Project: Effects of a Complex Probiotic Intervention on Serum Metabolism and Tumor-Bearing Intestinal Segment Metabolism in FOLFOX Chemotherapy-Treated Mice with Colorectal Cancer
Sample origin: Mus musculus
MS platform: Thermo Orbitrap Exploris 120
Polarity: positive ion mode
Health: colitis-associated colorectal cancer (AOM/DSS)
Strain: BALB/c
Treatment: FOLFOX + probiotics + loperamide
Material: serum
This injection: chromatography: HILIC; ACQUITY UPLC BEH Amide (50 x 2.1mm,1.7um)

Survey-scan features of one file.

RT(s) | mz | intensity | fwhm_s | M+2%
172 | 155.067 | 8.2e4 | 9 | -
172 | 108.011 | 2.7e6 | 3 | -
172 | 1018.151 | 2.5e6 | 3 | 42
172 | 1143.166 | 1.7e6 | 2 | -
172 | 127.021 | 1.6e6 | 3 | -
172 | 697.101 | 1.4e6 | 3 | -
172 | 768.121 | 1.4e6 | 3 | -
172 | 688.587 | 1.4e6 | 2 | -
172 | 539.021 | 9.6e5 | 4 | 25
172 | 648.062 | 9.3e5 | 5 | 25
172 | 698.099 | 9.0e5 | 3 | -
172 | 823.114 | 6.8e5 | 2 | -
172 | 822.115 | 6.5e5 | 3 | -
172 | 518.092 | 6.1e5 | 2 | -
172 | 204.995 | 5.8e5 | 5 | -
172 | 496.340 | 5.8e5 | 5 | -
172 | 893.136 | 5.3e5 | 3 | -
172 | 718.556 | 5.3e5 | 3 | -
172 | 699.576 | 5.0e5 | 4 | -
172 | 645.054 | 4.9e5 | 5 | -
172 | 770.069 | 4.4e5 | 5 | -
172 | 710.569 | 4.4e5 | 3 | -
172 | 707.562 | 4.4e5 | 5 | -
172 | 759.608 | 4.3e5 | 3 | -
172 | 143.048 | 4.3e5 | 3 | -
172 | 898.087 | 3.9e5 | 4 | -
172 | 758.569 | 3.8e5 | 5 | -
172 | 634.593 | 3.8e5 | 3 | -
172 | 789.048 | 3.8e5 | 6 | -
172 | 832.577 | 3.7e5 | 5 | -
172 | 637.070 | 3.5e5 | 5 | -
172 | 646.053 | 3.4e5 | 5 | -
172 | 708.561 | 3.1e5 | 5 | -
172 | 594.539 | 3.1e5 | 3 | -
172 | 896.081 | 3.1e5 | 4 | -
172 | 895.083 | 3.1e5 | 4 | -
172 | 273.018 | 3.1e5 | 3 | -
172 | 824.591 | 2.9e5 | 4 | -
172 | 167.048 | 2.7e5 | 3 | -
172 | 957.590 | 2.6e5 | 4 | -
172 | 836.580 | 2.5e5 | 3 | -
172 | 330.010 | 2.5e5 | 7 | -
172 | 835.580 | 2.5e5 | 4 | -
172 | 843.569 | 2.4e5 | 3 | -
172 | 638.068 | 2.4e5 | 5 | -
172 | 703.574 | 2.2e5 | 5 | -
172 | 806.569 | 2.1e5 | 5 | -
172 | 719.055 | 2.0e5 | 3 | -
172 | 700.076 | 2.0e5 | 4 | -
172 | 781.562 | 1.9e5 | 3 | -
172 | 223.006 | 1.9e5 | 4 | -
172 | 770.567 | 1.9e5 | 4 | -
172 | 242.078 | 1.7e5 | 3 | -
172 | 425.238 | 1.7e5 | 3 | -
172 | 463.195 | 1.7e5 | 3 | -
172 | 257.116 | 1.6e5 | 3 | -
172 | 950.602 | 1.6e5 | 3 | -
172 | 656.549 | 1.6e5 | 4 | -
172 | 150.000 | 1.5e5 | 4 | -
172 | 787.604 | 1.5e5 | 5 | -
172 | 1032.089 | 1.5e5 | 4 | -
172 | 189.018 | 1.4e5 | 5 | -
172 | 306.994 | 1.4e5 | 6 | -
172 | 825.092 | 1.3e5 | 4 | -
172 | 575.059 | 1.2e5 | 5 | -
172 | 968.584 | 1.2e5 | 4 | -
172 | 207.028 | 1.1e5 | 4 | -
172 | 111.092 | 1.0e5 | 20 | -
172 | 237.087 | 1.0e5 | 4 | -
172 | 99.055 | 9.8e4 | 18 | -
173 | 523.048 | 2.8e6 | 4 | 17
173 | 398.033 | 2.2e6 | 3 | -
173 | 163.978 | 1.6e6 | 4 | -
173 | 884.623 | 7.8e5 | 3 | -
173 | 813.602 | 6.8e5 | 3 | -
173 | 1023.103 | 6.5e5 | 3 | 34
173 | 127.019 | 6.1e5 | 3 | -
173 | 585.555 | 5.9e5 | 4 | -
173 | 656.047 | 4.9e5 | 5 | -
173 | 781.063 | 4.8e5 | 3 | -
173 | 593.540 | 4.4e5 | 4 | -
173 | 400.029 | 3.5e5 | 3 | -
173 | 657.046 | 3.5e5 | 5 | -
173 | 833.574 | 3.4e5 | 4 | -
173 | 711.568 | 3.4e5 | 3 | -
173 | 583.545 | 3.2e5 | 5 | -
173 | 762.083 | 3.2e5 | 4 | -
173 | 782.565 | 2.4e5 | 5 | -
173 | 887.097 | 2.2e5 | 4 | -
173 | 586.056 | 1.9e5 | 3 | -
173 | 960.596 | 1.9e5 | 4 | -
173 | 1020.095 | 1.9e5 | 4 | -
173 | 833.074 | 1.7e5 | 4 | -
173 | 1039.079 | 1.7e5 | 4 | -
173 | 777.068 | 1.7e5 | 3 | -
173 | 648.563 | 1.7e5 | 3 | -
173 | 906.076 | 1.6e5 | 4 | -
173 | 711.069 | 1.5e5 | 3 | -
173 | 969.582 | 1.5e5 | 4 | -
173 | 1148.113 | 1.5e5 | 3 | -
